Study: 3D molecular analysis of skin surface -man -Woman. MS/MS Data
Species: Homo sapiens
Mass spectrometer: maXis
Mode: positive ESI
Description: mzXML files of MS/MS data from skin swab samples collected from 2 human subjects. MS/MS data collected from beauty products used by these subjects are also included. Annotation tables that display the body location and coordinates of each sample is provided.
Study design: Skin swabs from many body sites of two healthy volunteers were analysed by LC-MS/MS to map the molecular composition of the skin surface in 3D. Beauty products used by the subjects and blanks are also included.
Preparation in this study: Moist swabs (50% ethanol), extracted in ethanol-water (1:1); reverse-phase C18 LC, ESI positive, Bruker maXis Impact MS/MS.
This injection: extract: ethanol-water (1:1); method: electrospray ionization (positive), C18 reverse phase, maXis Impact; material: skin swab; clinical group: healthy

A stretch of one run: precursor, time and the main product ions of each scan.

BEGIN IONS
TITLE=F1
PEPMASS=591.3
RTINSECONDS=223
591.7 74
591.1 57
591.0 76
589.3 74
561.4 45
539.1 76
533.1 67
529.8 76
529.0 65
503.1 22
497.2 63
475.8 33
458.5 96
456.6 39
439.1 59
431.0 61
419.6 27
411.1 78
374.1 80
366.1 33
365.1 84
355.1 78
313.2 69
301.2 100
267.2 12
205.0 12
107.1 12
END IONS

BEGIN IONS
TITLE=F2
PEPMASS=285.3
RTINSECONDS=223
285.3 100
285.2 24
283.2 26
283.2 38
283.1 30
268.2 29
267.3 17
267.1 26
266.1 23
265.2 33
261.2 23
260.1 16
255.5 28
248.2 30
245.0 33
240.1 23
236.1 37
230.0 23
217.1 23
215.2 16
193.1 35
184.8 26
184.2 31
END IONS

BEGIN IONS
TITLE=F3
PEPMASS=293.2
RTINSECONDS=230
293.2 100
291.2 15
280.7 23
280.2 24
279.7 65
275.2 16
273.1 15
269.1 15
262.2 19
248.1 16
229.0 19
226.1 21
220.1 18
213.1 20
212.1 22
211.6 18
211.1 24
202.6 18
181.1 14
158.2 24
156.1 30
153.1 14
140.1 15
138.2 19
116.0 17
113.0 18
112.1 16
88.9 15
END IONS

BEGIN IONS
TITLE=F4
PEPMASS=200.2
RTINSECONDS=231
200.2 31
198.1 31
184.2 41
183.6 9
183.1 100
183.1 30
179.0 30
177.0 27
162.9 26
157.1 19
157.0 36
156.1 36
155.6 27
155.2 38
155.0 27
127.7 35
113.4 23
113.0 22
112.3 24
80.3 20
END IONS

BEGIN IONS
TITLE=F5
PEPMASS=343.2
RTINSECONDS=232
330.5 56
325.2 10
316.1 27
311.0 27
308.9 25
305.6 36
305.3 20
266.3 36
261.1 39
233.1 28
210.1 41
202.1 30
200.6 29
183.8 26
180.6 32
163.1 100
138.1 42
131.0 34
105.0 36
87.7 5
END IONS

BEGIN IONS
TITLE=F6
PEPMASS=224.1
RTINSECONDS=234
224.1 100
221.7 22
220.1 23
212.9 16
209.1 21
206.1 23
202.0 24
197.0 19
192.6 23
184.0 27
174.6 26
155.5 42
154.1 26
143.0 30
142.0 23
140.9 23
139.0 23
138.1 27
137.8 16
135.5 23
131.9 33
131.0 33
116.2 33
115.0 30
113.1 26
101.1 20
95.1 20
75.0 28
END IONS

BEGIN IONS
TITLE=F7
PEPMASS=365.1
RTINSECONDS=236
365.3 8
365.2 6
365.1 100
365.1 7
364.9 7
364.9 14
364.8 3
363.2 6
354.0 10
341.2 8
306.1 4
282.9 6
253.9 6
251.1 7
241.1 14
216.1 11
183.1 12
165.0 7
156.9 7
154.7 3
END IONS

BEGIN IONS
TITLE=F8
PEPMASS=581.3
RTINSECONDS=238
581.4 27
581.3 100
579.4 29
579.3 35
578.3 37
572.2 29
571.3 31
496.2 27
412.4 50
383.8 13
371.9 34
337.1 38
290.0 28
205.1 31
146.0 6
142.9 20
120.5 41
END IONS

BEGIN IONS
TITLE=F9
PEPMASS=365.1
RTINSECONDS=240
365.3 9
365.2 7
365.1 100
365.0 9
363.2 8
359.2 8
344.1 8
341.1 7
338.5 7
337.5 9
324.0 7
308.1 10
308.0 8
302.6 9
287.5 8
283.0 9
263.3 8
253.1 9
236.0 12
231.2 10
229.1 8
209.5 9
197.1 8
193.9 7
149.4 8
135.5 11
127.2 10
125.1 7
END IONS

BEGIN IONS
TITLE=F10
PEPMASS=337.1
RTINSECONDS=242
337.1 100
337.0 11
335.2 23
335.1 10
335.1 9
322.3 9
322.1 10
320.2 10
317.1 17
313.2 14
303.3 8
295.9 12
289.1 11
273.8 10
270.0 11
266.0 13
263.0 10
248.9 9
202.1 11
197.1 10
188.9 12
162.9 11
154.1 9
145.5 12
139.1 8
133.6 10
132.1 12
122.0 10
END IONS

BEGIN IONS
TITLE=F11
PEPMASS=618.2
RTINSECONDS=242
618.3 54
601.1 41
533.0 43
528.9 47
463.0 7
435.9 39
390.6 21
337.1 100
314.1 49
273.0 38
196.1 26
196.0 23
188.1 44
END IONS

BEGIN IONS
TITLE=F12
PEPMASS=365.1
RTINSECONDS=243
365.4 6
365.2 9
365.2 36
365.1 100
363.2 9
359.2 5
358.4 9
355.6 9
331.3 9
326.0 6
319.8 7
316.2 8
314.5 10
302.1 5
296.7 10
296.3 6
294.6 5
290.2 1
250.1 8
187.6 7
135.0 7
132.3 5
122.2 6
122.2 6
111.1 2
107.0 8
END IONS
